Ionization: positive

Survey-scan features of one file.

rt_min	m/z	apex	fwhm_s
18.76	148.941	2.0e0	4
18.77	139.962	2.5e1	5
18.77	258.887	2.4e1	8
18.77	159.970	1.7e1	4
18.77	184.985	7.1e0	3
18.77	129.960	4.1e0	2
18.78	246.864	2.2e1	2
18.78	111.971	1.0e1	9
18.79	111.983	5.1e0	5
18.79	108.956	4.3e0	4
18.81	156.973	6.1e0	9
18.81	512.838	5.7e0	3
18.81	143.687	2.0e0	5
18.82	139.023	6.7e0	3
18.82	136.952	6.1e0	3
18.82	126.971	5.5e0	5
18.82	101.969	5.4e0	5
18.83	145.931	3.5e1	8
18.83	146.939	1.5e1	8
18.83	408.788	1.2e1	3
18.84	146.944	1.8e1	7
18.84	112.955	6.1e0	4
18.85	111.027	7.1e0	6
18.85	138.988	3.0e0	3
18.86	135.947	3.0e1	20
18.86	142.964	2.5e1	14
18.86	149.957	6.1e0	4
18.86	111.967	4.1e0	5
18.86	105.936	4.1e0	4
18.87	117.936	3.0e1	14
18.87	263.864	1.4e1	5
18.87	107.956	1.6e1	6
18.87	213.926	4.1e0	5
18.90	193.921	7.1e0	4
18.91	408.783	1.4e1	7
18.92	182.981	1.0e1	4
18.92	139.023	3.0e0	4
18.93	159.969	2.0e1	6
18.93	246.859	1.3e1	5
18.93	241.888	8.7e0	4
18.93	258.889	1.9e1	12
18.93	140.958	5.1e0	3
18.94	154.967	7.1e0	5
18.95	263.863	1.9e1	5
18.95	112.961	9.1e0	6
18.96	184.981	7.1e0	8
18.97	117.935	2.7e1	5
18.97	114.966	1.5e1	4
18.98	163.943	1.6e1	8
19.01	111.031	5.5e0	6
19.01	129.043	4.1e0	4
19.02	111.974	8.1e0	6
19.03	135.946	3.1e1	7
19.03	186.957	3.1e1	8
19.04	142.967	2.3e1	4
19.04	259.889	6.1e0	5
19.07	154.998	4.3e0	4
19.09	159.969	1.3e1	6
19.10	115.964	5.1e0	4
19.10	131.940	4.7e0	4
19.11	107.952	1.6e1	13
19.11	114.976	7.7e0	3
19.12	135.949	2.7e1	5
19.12	131.964	6.1e0	3
19.12	111.031	5.1e0	4
19.12	111.977	4.6e0	3
19.13	117.939	3.0e1	17
19.13	175.048	2.0e0	4
19.14	143.959	3.0e1	3
19.18	291.881	3.0e0	5
19.20	241.884	6.1e0	5
19.20	143.958	2.3e1	3
19.20	112.967	4.6e0	3
19.21	118.944	3.6e1	14
19.21	106.992	5.1e0	6
19.21	156.962	4.1e0	5
19.21	102.086	3.8e0	4
19.23	139.965	1.4e1	5
19.23	112.954	5.1e0	5
19.24	186.955	2.8e1	2
19.24	100.930	1.0e1	6
19.24	101.962	8.0e0	4
19.24	111.028	4.1e0	6
19.24	105.942	3.4e0	5
19.24	116.943	3.0e0	4
19.25	146.939	1.6e1	5
19.25	163.943	1.5e1	10
19.26	117.934	3.0e1	10
19.26	129.960	4.1e0	5
19.26	102.017	3.6e0	4
19.27	137.971	5.1e0	4
19.29	135.946	2.6e1	19
19.29	114.970	9.9e0	4
19.30	129.955	5.1e0	4
19.30	179.063	4.1e0	6
19.30	116.947	4.1e0	9
19.31	130.971	2.6e1	4
19.31	139.961	1.5e1	4
19.31	100.934	9.4e0	6
19.31	144.964	4.1e0	8
19.35	146.940	1.6e1	4
19.35	408.782	7.1e0	4
19.36	117.938	2.7e1	4
19.36	258.898	1.2e1	4
19.36	140.995	5.1e0	6
19.37	106.993	6.1e0	4
19.38	262.860	1.0e1	4
19.38	303.887	5.1e0	3
19.42	126.959	3.0e0	5
19.42	129.035	2.0e0	4
19.43	111.040	3.0e0	5
